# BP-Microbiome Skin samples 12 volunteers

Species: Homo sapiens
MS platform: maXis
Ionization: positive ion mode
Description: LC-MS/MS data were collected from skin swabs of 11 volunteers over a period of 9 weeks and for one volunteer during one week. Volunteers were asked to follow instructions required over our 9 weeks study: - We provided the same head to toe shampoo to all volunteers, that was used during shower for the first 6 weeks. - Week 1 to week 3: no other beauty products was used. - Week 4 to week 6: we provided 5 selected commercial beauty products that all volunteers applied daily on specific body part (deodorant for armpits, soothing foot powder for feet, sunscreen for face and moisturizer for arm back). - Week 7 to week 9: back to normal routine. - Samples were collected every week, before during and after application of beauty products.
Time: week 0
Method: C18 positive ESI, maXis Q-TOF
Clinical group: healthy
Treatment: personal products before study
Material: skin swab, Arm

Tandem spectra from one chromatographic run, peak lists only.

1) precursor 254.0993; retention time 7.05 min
102.0871:30 166.0759:39 172.0981:100 186.1087:40 194.0732:29 201.9163:23 214.1089:48 217.1858:41 234.0205:55 234.0478:32 235.0343:34 239.1513:28 239.2035:39 246.8050:43

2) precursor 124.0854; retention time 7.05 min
87.9416:11 124.0864:100

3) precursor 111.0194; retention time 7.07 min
83.0834:76 88.0050:76 88.0236:93 97.0099:79 97.0275:100 100.0128:100 100.0307:85 102.0289:69 104.0184:12 109.0181:85 111.0198:75

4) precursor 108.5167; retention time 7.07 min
81.0395:39 89.5032:38 98.5155:51 99.5125:100 100.0128:87 108.5143:53

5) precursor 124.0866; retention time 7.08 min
93.0221:25 124.0866:100

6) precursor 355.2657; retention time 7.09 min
143.9767:26 153.9991:16 179.1908:25 189.1612:20 211.0395:20 213.1355:18 224.0566:19 240.0805:17 261.0491:21 262.8831:18 267.1127:17 283.0092:21 297.0685:16 314.8528:17 326.6691:28 331.2916:18 335.9283:18 338.0266:19 338.1948:21 340.7807:18 350.3146:20 355.2610:100

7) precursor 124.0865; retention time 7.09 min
81.0681:19 91.0217:23 100.0307:14 104.9531:11 114.0216:16 124.0847:100

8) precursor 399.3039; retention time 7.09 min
80.9464:21 82.0339:20 126.0658:25 155.0840:28 161.1456:22 175.1109:24 185.1336:21 189.1667:24 195.0714:19 221.1175:26 232.1296:24 258.2431:28 271.2254:22 307.1890:21 318.2021:22 319.2313:21 321.0916:24 339.2660:54 378.2501:22 381.1515:25 381.2990:29 399.3033:100

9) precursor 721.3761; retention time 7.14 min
145.0568:9 147.1183:12 173.1224:10 205.1008:8 266.1063:10 282.1335:8 310.1331:9 331.9720:8 333.1502:11 339.7684:9 340.3220:9 365.1617:9 387.2455:8 413.2564:10 439.3167:9 459.1994:10 466.0320:8 480.4236:10 547.0616:9 601.4323:19 621.4407:8 721.3773:100

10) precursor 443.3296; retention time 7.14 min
95.0830:14 112.0758:13 114.0926:15 130.0474:13 140.0630:18 140.8805:14 156.0981:16 166.0937:16 198.0311:15 201.1598:15 203.1783:16 227.1769:16 239.0896:13 243.1488:16 261.1357:14 297.2636:19 360.1721:14 440.9766:17 441.1853:14 441.3033:18 441.3607:14 443.3339:100

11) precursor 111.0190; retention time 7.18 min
79.0651:11 88.0236:26 88.0721:81 92.9473:87 97.0096:100

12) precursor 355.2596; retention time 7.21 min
75.0277:13 100.0724:11 119.0850:16 129.0737:15 167.0532:16 172.0151:14 175.1449:10 182.0225:10 228.1336:11 284.1505:12 292.2668:17 293.1069:11 299.2685:15 303.1880:14 312.2510:11 313.2868:12 316.1660:11 332.3051:10 334.0505:10 338.2346:15 340.2741:13 355.2602:100

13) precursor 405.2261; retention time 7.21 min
93.0777:12 136.1174:10 139.1117:10 146.9953:10 149.0256:11 173.0465:9 173.0753:10 215.0318:10 229.1195:12 275.2670:9 304.2967:11 316.8450:9 325.2694:100 326.2710:35 326.3069:16 341.1621:9 344.1723:14 358.3106:10 359.3273:11 372.3881:10 390.1456:10 403.2161:9

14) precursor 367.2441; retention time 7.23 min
100.0843:6 109.1018:7 148.0697:7 160.9435:6 167.1020:6 169.0529:7 171.0074:6 173.0117:6 173.0516:9 181.9554:7 190.0149:6 201.1483:6 202.1533:6 223.1229:7 283.1392:6 301.1352:6 322.3070:6 333.2660:6 339.1625:6 344.1743:6 362.1757:6 367.2438:100

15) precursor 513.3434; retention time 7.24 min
112.0757:21 115.0692:23 157.1254:24 178.1197:18 189.0789:19 192.0895:18 212.0946:23 255.2303:32 256.2329:43 285.2472:20 310.1432:19 318.7373:24 328.2118:28 328.2478:21 382.3394:24 385.1316:27 397.2741:20 413.2867:19 510.2985:20 510.3975:29 511.3615:22 513.3470:100

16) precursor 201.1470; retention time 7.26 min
99.0627:34 109.1238:37 118.9614:49 119.9630:46 127.1124:43 137.9637:49 156.9760:45 158.9599:29 160.0595:39 162.9903:54 183.0619:39 183.1361:48 186.0867:35 187.7746:53 201.1451:100

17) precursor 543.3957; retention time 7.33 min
97.0999:60 102.0669:50 123.1124:37 133.0833:88 166.0937:37 177.1195:52 232.1264:36 243.1519:36 265.1664:34 311.2587:57 317.6949:36 330.7343:41 331.2407:40 352.7556:38 418.8114:36 428.2513:35 512.8812:41 523.3761:35 534.8833:67 535.3810:61 537.3651:64 543.3917:100

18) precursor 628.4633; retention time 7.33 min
113.1308:23 116.0673:23 117.0515:30 133.0853:23 145.0472:26 169.1953:23 177.1131:23 191.1293:27 265.1602:27 283.1361:27 335.1270:21 344.3495:22 384.1845:21 403.2350:21 414.2835:24 433.3826:26 565.4070:23 592.8606:24 611.4312:21 618.8812:23 625.9138:35 628.4596:100

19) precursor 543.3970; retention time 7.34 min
87.0471:33 89.0633:33 102.0649:33 133.0839:98 135.0434:34 166.0919:46 172.1012:36 189.1420:33 230.1469:32 307.2167:37 342.1765:31 352.2497:35 439.2559:34 441.2688:38 508.2218:35 523.4233:36 524.4152:41 534.8819:41 535.3812:56 537.3666:73 537.8615:92 543.3947:100

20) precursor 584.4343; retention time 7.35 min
97.1156:28 133.0869:26 149.1362:22 151.0944:21 172.0984:28 173.1250:26 177.1051:22 189.0709:22 201.2105:21 212.0919:24 257.2512:25 344.2610:27 355.2692:22 396.3269:22 441.1978:22 489.2700:25 495.7332:23 559.3539:21 566.4474:21 567.4359:31 578.9327:26 584.4396:100

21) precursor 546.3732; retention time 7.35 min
89.0599:82 133.0861:48 155.1012:51 219.1206:52 222.1502:53 242.2568:53 276.1584:51 313.1054:54 317.7021:55 333.1861:87 347.1736:52 379.2170:49 409.2733:49 418.3681:48 492.3750:66 504.3259:51 527.7666:52 532.4008:49 535.3893:92 535.8903:76 537.3646:100 546.3759:94

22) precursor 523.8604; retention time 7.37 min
82.0249:32 89.0598:100 97.1043:32 99.1145:31 128.1500:32 133.0856:96 164.1038:41 166.0911:35 177.1100:57 221.1337:42 232.1385:33 265.1634:38 333.1956:45 377.2101:49 394.2636:33 465.3350:42 512.8651:39 513.8710:72 515.3478:51 515.8494:55 521.9018:40 523.8527:87

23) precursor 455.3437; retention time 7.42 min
89.0590:100 99.1142:31 127.1505:31 133.0848:70 155.1015:21 166.0870:35 177.1074:26 199.1236:36 232.1340:42 276.1525:42 333.1882:24 340.2078:44 351.1967:24 351.7080:28 397.3339:21 417.3318:21 418.3416:21 446.8292:40 447.3300:64 447.8454:22 448.3227:22 449.3087:60

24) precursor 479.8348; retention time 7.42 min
89.0597:46 125.1011:47 133.0844:100 134.0863:52 177.1158:71 187.1058:43 188.0973:48 243.1456:62 254.1446:37 264.1964:41 296.1096:44 351.1966:37 351.7594:39 352.2480:40 368.1917:37 373.2095:87 373.8205:37 374.2087:37 380.2086:39 468.8478:55 469.8536:40 471.8166:53

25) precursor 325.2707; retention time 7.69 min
117.0869:12 121.0981:8 137.1306:8 160.1377:7 163.1631:10 237.2172:10 240.1329:8 244.0643:12 264.0868:12 268.1567:7 278.9207:7 300.6978:3 303.2887:12 306.7641:5 307.2413:6 310.3154:7 312.7575:11 315.7494:10 323.2397:6 325.2697:100

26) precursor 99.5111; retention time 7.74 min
80.9375:76 83.0489:70 95.7821:100 99.5104:97

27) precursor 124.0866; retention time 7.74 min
123.0903:22 123.9622:23 124.0359:18 124.0855:100

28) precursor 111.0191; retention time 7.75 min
88.0031:100 91.0047:74 94.9378:22 97.0079:80 97.9500:68 106.9934:75 108.1377:71 109.0139:93 109.0285:14 111.0177:49

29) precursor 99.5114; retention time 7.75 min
88.0255:100 97.0118:100

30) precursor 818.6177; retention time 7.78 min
89.0590:19 117.0934:16 125.1301:26 132.1049:17 133.0863:33 135.0851:23 140.0654:20 143.0645:20 178.1120:21 344.3350:19 368.2836:25 374.9670:26 376.9984:19 378.8806:18 428.7354:18 432.3158:27 438.3300:19 487.2628:17 590.8732:17 801.5801:20 816.5546:25 818.6252:100

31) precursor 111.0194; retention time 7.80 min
109.0181:100

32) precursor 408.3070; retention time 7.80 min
93.0701:63 94.0238:60 122.0550:53 150.0894:58 164.0989:65 195.1186:53 221.1835:52 222.1771:44 235.7570:50 236.1754:59 262.0522:54 266.1734:100 267.1663:55 283.2233:45 344.1803:50 368.3485:58 370.1974:48 371.0700:50 373.7170:47 390.3423:47 406.2902:46 408.3048:59

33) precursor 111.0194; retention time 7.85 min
97.0099:100

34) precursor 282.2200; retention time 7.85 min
83.0871:12 125.0946:17 135.1036:23 137.1330:14 154.9307:13 171.8929:32 177.1319:11 179.1776:14 186.1115:14 200.1266:19 202.1848:2 206.0959:21 211.1378:18 216.8316:14 220.1255:14 245.2211:21 247.2488:11 261.2357:21 265.7339:16 282.2180:100

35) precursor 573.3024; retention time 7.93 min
85.0977:12 89.0593:16 209.0457:14 215.1311:10 219.0972:10 243.1520:15 254.1004:13 283.1730:10 296.2877:11 301.2066:12 317.2595:13 319.7607:14 361.7321:12 425.9779:12 453.3535:22 462.9859:10 551.3105:13 558.2827:14 570.4140:15 570.5311:12 571.5358:15 573.3016:100

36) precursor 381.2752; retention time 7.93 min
90.0608:8 125.0611:8 125.0967:2 135.1104:5 143.0835:3 151.0994:4 152.0980:5 173.1277:4 179.0843:4 199.1433:6 205.1864:5 214.2485:5 259.1703:4 287.2959:4 299.9191:3 319.1531:2 323.2575:3 324.1767:6 345.1913:5 351.3385:6 363.3256:8 381.2755:100

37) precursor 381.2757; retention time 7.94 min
96.0723:8 97.0843:15 109.0762:18 135.1127:17 137.0980:10 152.0985:16 165.1600:12 186.1357:12 205.2091:15 214.2543:22 219.2119:7 241.1906:12 251.1177:10 291.2721:12 320.3155:10 344.1210:12 362.3297:9 364.1938:13 364.2963:7 372.7108:12 379.2869:11 381.2793:100

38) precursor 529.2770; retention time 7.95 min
119.0699:8 133.0869:8 170.0912:9 191.1871:7 195.0976:7 209.1176:8 223.0995:8 231.0949:7 269.2809:7 271.1239:7 276.1486:10 328.2411:7 367.8450:8 396.1965:8 399.2333:9 406.2307:7 409.3239:9 449.3823:7 495.6050:8 527.3057:7 527.3651:14 529.2766:100

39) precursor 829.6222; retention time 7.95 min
101.0633:38 101.0940:57 115.1131:100 138.9571:42 173.1553:93 173.1905:39 196.1056:51 224.0536:35 227.9267:37 231.1952:89 232.1944:35 277.2067:40 307.2691:35 347.2782:34 381.2756:54 449.2601:41 484.6947:42 539.4214:40 730.5712:41 757.7007:35 768.6624:38 829.6105:45

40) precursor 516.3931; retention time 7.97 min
89.0543:26 102.0690:24 134.0864:28 155.0992:28 164.1040:30 183.1401:29 188.0991:36 199.0956:26 210.1202:29 227.1590:24 232.1265:27 243.1489:29 377.2107:35 384.2431:34 410.3963:26 419.2161:27 458.2500:24 481.2564:27 492.3708:27 507.9442:27 508.3635:25 516.3906:100

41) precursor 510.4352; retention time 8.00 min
89.0625:63 97.1019:97 123.1235:51 133.0856:89 157.1232:54 172.0987:48 186.1114:50 189.1585:67 221.1411:65 269.2646:79 311.2510:59 381.3264:58 384.7460:52 393.2541:61 397.1706:55 407.8110:71 427.3448:73 493.4027:100 496.4197:64 500.4185:67 504.8651:97 505.8854:49

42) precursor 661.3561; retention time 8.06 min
239.0838:9 287.1447:4 309.1262:5 321.2701:4 336.1328:5 351.2532:7 356.2522:4 373.9788:5 433.3006:5 455.3657:6 541.4109:28 542.4133:8 581.4001:8 582.4094:5 615.0851:6 625.4525:4 629.8552:5 645.4921:6 650.5071:7 658.4843:10 659.4670:6 661.3569:100

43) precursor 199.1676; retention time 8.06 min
93.0664:37 113.0926:62 114.9799:37 139.9809:24 157.9717:43 176.9679:59 199.1687:100

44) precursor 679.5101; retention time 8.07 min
117.0892:23 213.7893:23 230.9230:26 231.1949:30 242.0469:27 284.8083:23 308.9479:30 317.2740:23 340.2602:26 344.2542:23 351.2518:100 351.3017:23 351.7154:25 352.2585:33 423.3131:27 448.2332:23 461.2729:27 492.3847:24 598.4833:47 676.5161:26 677.3284:37 677.4340:40

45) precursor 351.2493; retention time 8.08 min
101.0593:21 113.9738:3 150.0189:24 176.0856:27 203.1753:14 209.1378:25 249.7431:3 266.1942:23 286.7236:12 303.0569:18 313.2957:24 322.8968:22 328.2269:26 328.3421:17 331.2013:14 331.3036:19 334.9091:23 337.9683:18 349.1214:14 349.2254:16 349.3040:19 351.2500:100

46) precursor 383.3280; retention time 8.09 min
109.1012:34 132.1050:38 158.9626:34 161.1330:34 174.7849:39 175.1504:44 191.0361:39 214.2545:43 229.1891:39 231.1585:69 261.0557:42 285.2376:37 301.2496:37 358.8156:49 358.8720:38 363.2159:40 374.2747:42 381.1284:43 381.2371:35 381.3004:61 381.3807:55 383.3261:100

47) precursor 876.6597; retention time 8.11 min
95.0850:27 117.0934:17 182.9573:20 283.2702:17 294.6954:17 343.1556:21 354.0378:16 420.0862:17 423.3112:17 516.1405:18 543.3394:18 551.1055:17 609.5702:18 642.0114:19 705.3719:19 779.5499:100 780.5537:82 781.5441:23 781.5963:31 793.4270:20 826.3198:18 876.6653:51

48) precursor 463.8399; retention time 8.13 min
115.1104:100 116.1188:55 117.0909:44 127.1103:53 142.1292:45 149.1290:48 166.1579:46 173.1506:58 173.1723:60 185.1354:50 186.1277:46 209.0774:46 214.1498:83 231.1874:73 233.1832:60 251.1872:52 272.1961:47 297.2736:58 371.2394:45 389.2606:47 447.2936:47 455.8288:47

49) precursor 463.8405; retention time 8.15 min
81.0277:35 81.0405:38 82.9910:32 89.0637:27 115.1107:100 117.0892:36 173.1537:80 175.1322:39 185.1394:58 231.1957:43 233.1704:52 243.1730:65 272.1969:47 298.7428:57 299.2481:30 301.2391:27 330.7454:30 347.2801:31 371.2270:32 395.9276:27 424.3383:32 445.3073:27

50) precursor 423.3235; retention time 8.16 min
98.9204:13 100.9574:15 109.0617:12 117.0934:14 140.0677:14 153.1221:13 155.0791:12 175.0740:17 177.1079:10 183.0460:12 194.9825:17 203.0166:10 203.9950:11 217.0393:18 251.1587:18 253.2645:20 285.2476:12 309.1642:15 361.1992:10 363.2006:13 383.3903:12 423.3200:100

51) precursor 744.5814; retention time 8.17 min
89.0637:8 97.0991:10 117.0913:8 127.1485:10 131.0674:10 133.0844:20 161.0220:8 177.1143:20 178.1200:8 225.2516:9 247.0268:10 395.3741:8 435.3096:8 445.2663:7 467.2993:9 525.8417:8 540.9141:9 647.4680:42 648.4636:24 727.5588:17 741.5604:8 744.5789:100

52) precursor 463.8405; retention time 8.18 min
81.0310:67 90.9743:33 100.0487:30 115.1104:100 117.0891:28 135.0967:31 139.0415:28 173.1528:97 174.1626:31 175.1328:30 185.1296:29 214.1534:45 215.1574:32 228.8280:34 243.1707:33 244.1575:30 272.7008:29 315.2163:33 330.7476:29 405.8825:30 420.8037:28 422.4134:30

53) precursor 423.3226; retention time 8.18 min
109.0638:7 130.0861:7 167.1074:8 175.0005:8 190.1030:16 191.1048:7 195.1409:7 201.1628:9 277.8063:7 310.8234:7 312.2796:6 341.1883:8 357.0441:6 363.3599:6 376.3659:7 381.3651:7 382.3684:7 391.2463:6 407.2173:6 407.3336:6 421.2238:5 423.3214:100

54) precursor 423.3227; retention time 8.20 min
112.0739:7 123.1147:10 124.0340:10 139.0088:12 143.1312:12 161.0170:8 170.0914:10 170.9922:7 185.0202:9 195.1160:8 235.2112:10 242.8423:9 311.2933:10 362.2657:11 365.2078:8 369.2612:12 377.2304:10 394.4617:10 402.2303:11 421.2239:8 421.2852:9 423.3213:100

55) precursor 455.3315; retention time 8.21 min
95.0812:81 101.0174:57 115.1129:73 175.0952:66 184.8985:78 185.0418:60 185.1256:60 202.0972:77 231.1888:63 232.1964:62 233.1730:100 233.2123:63 263.1348:61 269.2322:94 307.1544:58 327.0970:67 333.1869:61 339.2195:66 353.8996:59 369.2565:70 429.2793:62 439.3203:61

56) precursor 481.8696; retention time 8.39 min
76.0731:17 81.0305:33 115.0757:25 115.1118:60 117.0910:57 135.1067:22 173.1513:100 175.1326:78 214.1556:16 231.1941:26 233.1755:23 234.1862:16 243.1767:16 251.1822:18 253.7518:16 289.2366:22 290.2360:20 315.2407:16 347.2773:15 350.3143:16 368.2643:16 399.3205:15

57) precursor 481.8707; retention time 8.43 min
79.9070:21 81.0298:39 115.1096:36 116.1123:21 117.0909:65 153.0851:24 172.0960:21 173.1501:100 175.1335:49 214.1524:22 223.1321:22 231.1915:49 233.1720:23 254.1351:26 256.1642:27 289.2384:49 291.2008:22 307.2411:25 347.2848:26 349.2585:22 423.3162:22 475.3522:22

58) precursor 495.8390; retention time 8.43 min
85.0097:16 100.1202:16 101.0932:26 115.1145:29 116.1123:17 117.0955:15 162.9929:15 173.1522:28 177.1158:13 211.2445:13 214.1542:29 243.1736:24 249.2122:14 268.1110:13 268.1338:14 272.7137:13 350.9547:13 447.2859:13 486.3416:14 492.8483:15 494.3346:14 495.8399:100

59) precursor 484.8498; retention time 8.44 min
81.0466:62 109.1073:58 115.0714:61 117.0890:58 128.9773:77 133.1007:65 145.0664:45 169.1953:47 173.1559:100 175.1318:57 203.1553:46 212.8105:49 221.0760:44 221.1528:49 231.1998:62 234.1767:57 241.0640:43 254.0995:54 371.2292:48 409.2975:47 417.2995:63 483.3190:48

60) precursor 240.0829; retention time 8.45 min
89.0580:32 90.9780:32 95.0481:48 125.1322:50 158.0755:63 172.0950:73 182.1272:28 189.0217:40 203.1439:51 238.1223:48 240.0843:100

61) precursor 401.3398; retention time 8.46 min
114.0692:49 119.0829:45 123.1168:44 147.1183:40 147.9901:45 152.0685:47 160.9915:69 165.0705:46 172.9969:43 186.1329:41 190.9864:40 191.2063:41 201.1992:51 255.1038:46 297.1059:46 355.2317:52 367.2883:44 377.2376:43 384.3383:54 395.2512:41 399.3354:80 401.3356:100

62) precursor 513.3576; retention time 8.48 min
114.0883:58 117.0890:63 123.0413:61 124.0804:56 173.1485:100 175.1318:59 177.1051:55 198.1514:58 228.1457:81 233.1756:69 249.2122:56 250.2269:59 272.1952:73 291.2192:55 325.0863:69 398.2725:54 425.3583:73 434.1775:92 464.7025:57 495.3879:65 506.3010:58 511.3846:78

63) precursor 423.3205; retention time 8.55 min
91.0539:22 111.1119:15 137.1282:16 144.0958:15 158.0139:19 160.9940:15 170.9901:28 174.9950:15 188.1508:18 189.0036:34 189.1658:21 251.1270:16 281.1026:16 285.8352:17 355.2617:21 361.1989:15 377.2243:16 380.2203:18 391.4229:23 401.2415:20 421.3223:46 423.3202:100
